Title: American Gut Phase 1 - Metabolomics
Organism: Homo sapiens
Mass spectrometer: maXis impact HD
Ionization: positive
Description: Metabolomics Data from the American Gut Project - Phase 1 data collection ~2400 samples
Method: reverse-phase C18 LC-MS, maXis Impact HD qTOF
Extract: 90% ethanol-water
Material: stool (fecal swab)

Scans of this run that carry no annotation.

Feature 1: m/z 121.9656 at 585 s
mz | Intensity
:--- | :---
105.0675 | 6
120.0563 | 7
121.9671 | 100

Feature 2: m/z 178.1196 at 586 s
mz | Intensity
:--- | :---
91.0518 | 7
119.0477 | 45
135.0014 | 5
137.1246 | 5
149.0825 | 5
163.0807 | 5
178.1234 | 100

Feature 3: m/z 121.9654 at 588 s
mz | Intensity
:--- | :---
95.0629 | 9
121.9655 | 100

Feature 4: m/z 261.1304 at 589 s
mz | Intensity
:--- | :---
90.9745 | 11
91.9831 | 7
126.0274 | 4
149.0434 | 5
178.1090 | 5
198.1850 | 4
202.1447 | 4
214.9564 | 5
216.1115 | 4
261.1297 | 100

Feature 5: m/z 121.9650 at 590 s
mz | Intensity
:--- | :---
98.9480 | 6
103.9528 | 5
121.9652 | 100

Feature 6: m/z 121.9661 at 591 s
mz | Intensity
:--- | :---
121.9668 | 100
122.0724 | 20
122.0965 | 13

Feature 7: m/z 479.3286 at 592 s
mz | Intensity
:--- | :---
80.9483 | 10
105.0119 | 9
124.9413 | 9
165.0846 | 9
177.1106 | 9
265.1194 | 11
272.9780 | 7
311.1324 | 11
463.1806 | 9
479.3280 | 100

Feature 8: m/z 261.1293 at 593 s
mz | Intensity
:--- | :---
90.9775 | 24
123.0459 | 6
175.0962 | 6
178.9023 | 5
193.0623 | 5
201.2132 | 9
203.0923 | 7
204.0804 | 6
245.0976 | 7
261.1303 | 100

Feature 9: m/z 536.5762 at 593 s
mz | Intensity
:--- | :---
90.9767 | 7
104.0024 | 7
137.0545 | 8
186.1882 | 8
264.2699 | 11
275.9836 | 8
282.2811 | 21
479.3244 | 28
492.9573 | 8
536.5778 | 100

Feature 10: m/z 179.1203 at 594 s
mz | Intensity
:--- | :---
112.0396 | 27
119.0478 | 100
121.0074 | 20
139.0887 | 38
142.1641 | 30

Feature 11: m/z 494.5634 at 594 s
mz | Intensity
:--- | :---
87.9745 | 5
267.1783 | 6
308.1951 | 5
326.9343 | 5
358.1495 | 6
416.9901 | 6
439.2947 | 5
481.3742 | 6
490.1215 | 6
494.5672 | 100

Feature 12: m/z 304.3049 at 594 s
mz | Intensity
:--- | :---
147.0165 | 20
155.9663 | 12
170.0319 | 12
190.0188 | 19
209.0820 | 12
212.1392 | 14
212.2374 | 31
213.2412 | 16
258.2218 | 11
304.3032 | 100

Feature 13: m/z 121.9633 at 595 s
mz | Intensity
:--- | :---
103.9559 | 4
121.9648 | 100

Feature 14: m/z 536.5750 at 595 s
mz | Intensity
:--- | :---
98.9842 | 5
101.0692 | 5
155.9638 | 7
162.9894 | 8
282.2796 | 19
411.2358 | 8
477.2518 | 5
495.3010 | 6
520.5024 | 8
536.5764 | 100

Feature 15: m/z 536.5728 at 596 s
mz | Intensity
:--- | :---
221.1162 | 9
264.2714 | 11
265.2662 | 13
281.2949 | 16
282.2830 | 30
479.3130 | 15
520.5242 | 10
534.3917 | 10
534.5134 | 12
536.5754 | 100

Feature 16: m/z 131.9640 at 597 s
mz | Intensity
:--- | :---
86.0955 | 14
121.9664 | 100
123.9641 | 5
131.9631 | 6

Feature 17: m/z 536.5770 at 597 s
mz | Intensity
:--- | :---
245.0764 | 9
252.2596 | 9
264.2635 | 20
282.2827 | 40
285.2947 | 9
520.5187 | 18
521.5026 | 11
533.3320 | 10
533.3770 | 10
536.5784 | 100

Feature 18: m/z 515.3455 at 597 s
mz | Intensity
:--- | :---
137.8455 | 97
222.0964 | 86
228.2341 | 86
234.9067 | 68
235.8271 | 81
261.0374 | 76
300.2878 | 84
313.0071 | 86
513.3361 | 100
513.5188 | 65

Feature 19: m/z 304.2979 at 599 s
mz | Intensity
:--- | :---
87.9762 | 82
91.0519 | 95
92.0630 | 43
155.9591 | 42
170.0330 | 68
171.0382 | 62
190.0224 | 45
215.1244 | 38
261.2269 | 58
302.3203 | 100

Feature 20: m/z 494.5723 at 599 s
mz | Intensity
:--- | :---
87.0459 | 37
98.9848 | 57
101.0703 | 37
158.9616 | 100
162.9979 | 50
308.8053 | 36
434.2843 | 40
489.0045 | 38
492.5654 | 44
493.0380 | 43

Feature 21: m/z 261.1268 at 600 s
mz | Intensity
:--- | :---
90.9786 | 97
124.0852 | 48
125.0333 | 70
134.9997 | 82
172.9895 | 100
219.0082 | 58
245.1596 | 52

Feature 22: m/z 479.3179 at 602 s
mz | Intensity
:--- | :---
98.9836 | 16
124.9446 | 10
167.9933 | 11
214.1239 | 11
240.9745 | 10
281.1361 | 11
292.1675 | 15
311.1323 | 16
476.3071 | 13
479.3187 | 100

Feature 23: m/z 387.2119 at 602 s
mz | Intensity
:--- | :---
145.1006 | 19
168.0380 | 20
168.9480 | 17
208.9769 | 18
271.1558 | 18
341.2007 | 54
346.0321 | 18
385.1924 | 24
385.2597 | 100
385.2908 | 39

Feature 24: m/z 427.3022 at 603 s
mz | Intensity
:--- | :---
80.9358 | 7
90.9746 | 18
190.9006 | 12
226.9502 | 8
233.1049 | 10
262.0750 | 8
275.1690 | 9
335.0153 | 9
385.8966 | 8
427.3032 | 100

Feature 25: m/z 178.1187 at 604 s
mz | Intensity
:--- | :---
91.9721 | 6
114.0885 | 5
119.0490 | 21
150.1049 | 5
161.0701 | 8
178.1215 | 100

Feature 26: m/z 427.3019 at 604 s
mz | Intensity
:--- | :---
80.9533 | 6
90.9759 | 8
107.9680 | 6
158.0266 | 9
226.9559 | 5
258.8853 | 6
385.1790 | 7
386.9890 | 8
425.3465 | 8
427.3013 | 100

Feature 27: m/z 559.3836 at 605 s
mz | Intensity
:--- | :---
90.9803 | 11
124.0906 | 20
203.1226 | 8
218.9171 | 9
219.1175 | 9
226.9491 | 17
233.1698 | 8
335.0528 | 10
557.5037 | 10
559.3778 | 100

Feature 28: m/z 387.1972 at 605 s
mz | Intensity
:--- | :---
152.0161 | 8
173.0814 | 7
181.9506 | 7
218.9188 | 11
321.3111 | 16
341.1912 | 29
347.1403 | 8
385.2513 | 59
385.2888 | 23
387.1975 | 100

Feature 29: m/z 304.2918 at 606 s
mz | Intensity
:--- | :---
85.1012 | 60
92.0548 | 69
97.0254 | 38
168.0402 | 31
177.1193 | 43
203.1606 | 52
212.2328 | 100
257.1412 | 33
259.0006 | 38
302.3067 | 40

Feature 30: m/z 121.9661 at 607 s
mz | Intensity
:--- | :---
100.9428 | 2
121.9666 | 100

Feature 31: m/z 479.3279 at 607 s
mz | Intensity
:--- | :---
80.9477 | 11
90.9769 | 15
98.9823 | 9
283.1687 | 7
311.1277 | 10
339.1653 | 6
343.2256 | 6
381.0136 | 6
477.3036 | 9
479.3237 | 100

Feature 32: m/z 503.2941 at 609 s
mz | Intensity
:--- | :---
124.0818 | 42
147.0840 | 39
198.0682 | 45
252.8791 | 47
283.1510 | 39
298.9747 | 51
437.1921 | 100
457.2788 | 67
458.2902 | 54
501.3525 | 47

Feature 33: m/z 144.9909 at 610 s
mz | Intensity
:--- | :---
121.9660 | 100
123.9641 | 4
131.9616 | 22

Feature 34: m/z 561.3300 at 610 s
mz | Intensity
:--- | :---
226.9520 | 9
282.2835 | 11
457.2672 | 27
515.3121 | 22
516.3245 | 13
519.3799 | 11
558.5112 | 9
559.3860 | 100
559.5245 | 59
561.3265 | 85

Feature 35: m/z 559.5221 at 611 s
mz | Intensity
:--- | :---
126.0642 | 38
206.8960 | 43
226.9514 | 100
457.2841 | 36
475.5172 | 39
490.2046 | 41
515.3195 | 41
556.3664 | 35
557.4464 | 39
557.4936 | 37

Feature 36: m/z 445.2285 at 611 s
mz | Intensity
:--- | :---
247.0001 | 16
279.9683 | 17
291.1595 | 17
298.9788 | 27
377.2455 | 18
398.9160 | 17
399.2346 | 26
424.8961 | 18
443.3027 | 100
443.3374 | 62

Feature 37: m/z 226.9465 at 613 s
mz | Intensity
:--- | :---
90.9759 | 100
91.9604 | 4
158.9626 | 51
184.2042 | 9

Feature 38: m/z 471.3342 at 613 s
mz | Intensity
:--- | :---
147.0125 | 9
233.0309 | 11
262.9275 | 9
267.1230 | 10
333.0095 | 9
424.8274 | 11
468.3873 | 9
468.9888 | 12
469.3116 | 9
471.3276 | 100

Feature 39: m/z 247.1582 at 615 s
mz | Intensity
:--- | :---
106.0358 | 9
124.0866 | 100
124.8839 | 9
125.0878 | 17
140.9783 | 9
148.0851 | 19
176.0668 | 8
206.1373 | 8
216.1046 | 10
231.1222 | 10

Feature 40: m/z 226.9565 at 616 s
mz | Intensity
:--- | :---
90.9768 | 100
142.9966 | 4
158.9639 | 28
182.0455 | 4
184.2082 | 7

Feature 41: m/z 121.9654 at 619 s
mz | Intensity
:--- | :---
83.0579 | 2
95.0592 | 1
103.9589 | 3
114.8857 | 1
121.9665 | 100

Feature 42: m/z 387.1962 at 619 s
mz | Intensity
:--- | :---
162.0942 | 5
168.0770 | 7
170.0276 | 6
191.0073 | 6
252.9686 | 11
259.1466 | 12
280.1997 | 6
385.2574 | 25
385.2935 | 15
387.1964 | 100

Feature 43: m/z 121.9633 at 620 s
mz | Intensity
:--- | :---
105.0766 | 8
121.9658 | 100

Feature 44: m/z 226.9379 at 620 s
mz | Intensity
:--- | :---
90.9765 | 100
143.0000 | 5
158.9615 | 25

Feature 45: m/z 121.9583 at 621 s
mz | Intensity
:--- | :---
121.9661 | 100
122.0523 | 5
122.0970 | 12

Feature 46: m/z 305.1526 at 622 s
mz | Intensity
:--- | :---
91.0474 | 28
91.0585 | 38
104.0092 | 28
147.0145 | 26
170.0351 | 34
190.0230 | 76
212.2350 | 40
221.0155 | 29
278.9012 | 32
303.1404 | 100

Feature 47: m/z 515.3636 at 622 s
mz | Intensity
:--- | :---
82.9443 | 41
90.9778 | 71
99.0909 | 47
138.1004 | 39
158.9645 | 100
226.9562 | 51
428.0146 | 37
435.3636 | 41
512.4999 | 71
513.3089 | 52

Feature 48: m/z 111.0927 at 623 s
mz | Intensity
:--- | :---
110.0722 | 36
110.0991 | 4
111.0632 | 14
111.0922 | 100

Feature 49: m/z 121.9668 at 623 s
mz | Intensity
:--- | :---
80.9396 | 3
103.0556 | 4
121.9660 | 100

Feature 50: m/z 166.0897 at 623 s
mz | Intensity
:--- | :---
82.0852 | 6
83.0614 | 8
84.0655 | 5
123.0752 | 4
124.0391 | 5
124.0867 | 100
125.0759 | 13
136.1090 | 5
148.0872 | 7
164.0731 | 6

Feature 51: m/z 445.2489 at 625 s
mz | Intensity
:--- | :---
107.9663 | 32
140.0448 | 19
190.0155 | 20
226.9560 | 22
279.1337 | 21
299.1242 | 18
398.8414 | 21
442.3511 | 22
443.2985 | 92
443.3329 | 100

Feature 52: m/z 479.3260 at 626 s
mz | Intensity
:--- | :---
90.9759 | 7
98.9814 | 9
164.9266 | 7
244.9569 | 7
273.9690 | 8
286.1481 | 8
409.2054 | 6
476.3412 | 8
477.3124 | 11
479.3199 | 100

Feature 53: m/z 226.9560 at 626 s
mz | Intensity
:--- | :---
90.9762 | 100
158.9628 | 55
167.0551 | 6
200.1210 | 5

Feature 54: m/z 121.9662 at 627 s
mz | Intensity
:--- | :---
80.9389 | 4
82.0601 | 3
121.9659 | 100

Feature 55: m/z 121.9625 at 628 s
mz | Intensity
:--- | :---
79.0537 | 3
98.9487 | 3
108.9453 | 3
121.9654 | 100

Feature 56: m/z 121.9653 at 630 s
mz | Intensity
:--- | :---
103.9545 | 2
121.9659 | 100

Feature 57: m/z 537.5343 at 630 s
mz | Intensity
:--- | :---
170.9624 | 8
233.0202 | 10
281.2962 | 17
282.2795 | 100
283.2801 | 32
299.3098 | 49
357.0512 | 8
389.1964 | 8
479.3245 | 9
537.5306 | 98

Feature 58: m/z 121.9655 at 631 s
mz | Intensity
:--- | :---
82.0676 | 4
106.0636 | 3
121.9654 | 100
